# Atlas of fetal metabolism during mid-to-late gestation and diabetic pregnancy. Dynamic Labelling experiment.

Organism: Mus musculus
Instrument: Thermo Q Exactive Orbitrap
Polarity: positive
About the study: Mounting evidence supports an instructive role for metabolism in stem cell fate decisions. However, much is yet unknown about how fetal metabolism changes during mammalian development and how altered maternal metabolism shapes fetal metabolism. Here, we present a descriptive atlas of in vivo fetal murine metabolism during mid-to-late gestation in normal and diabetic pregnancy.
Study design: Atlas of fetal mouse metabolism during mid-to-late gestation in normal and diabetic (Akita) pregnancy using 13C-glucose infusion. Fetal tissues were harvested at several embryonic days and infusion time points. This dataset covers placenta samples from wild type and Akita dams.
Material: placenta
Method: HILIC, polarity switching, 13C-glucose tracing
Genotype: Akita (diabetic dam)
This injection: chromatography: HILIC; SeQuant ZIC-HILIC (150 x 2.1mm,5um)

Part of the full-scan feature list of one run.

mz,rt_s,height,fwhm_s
128.9492,22,5.7e3,34
463.9517,22,3.1e3,34
499.8257,22,2.2e3,27
297.1586,22,2.1e3,30
432.2360,22,1.8e3,41
614.8081,25,5.8e3,51
402.0139,25,4.6e3,58
169.1330,25,2.5e3,74
424.8622,28,1.0e4,51
592.7995,28,8.7e3,48
356.8542,28,4.8e3,54
720.7709,28,3.8e3,37
236.9210,28,2.8e3,41
569.9147,28,2.5e3,31
393.4420,28,2.5e3,37
286.2728,28,2.1e3,74
500.8228,28,1.8e3,27
244.1170,28,1.7e3,27
402.8806,32,9.5e3,51
658.7720,32,8.6e3,44
317.9956,32,7.7e3,54
530.8263,32,6.8e3,48
404.4330,32,3.8e3,34
462.8180,32,2.7e3,44
584.8044,32,2.3e3,34
359.9616,32,2.3e3,27
188.0263,32,2.2e3,31
149.1320,32,1.8e3,27
314.9014,35,4.9e3,51
488.4140,35,2.4e3,27
169.0966,35,2.1e3,61
541.8170,35,2.0e3,27
200.2003,35,1.9e3,57
502.8106,35,1.8e3,17
412.8695,38,2.4e3,37
342.8843,38,2.1e3,31
158.1646,38,1.9e3,37
163.0384,42,2.7e3,71
214.1792,42,2.1e3,31
112.0170,42,1.8e3,20
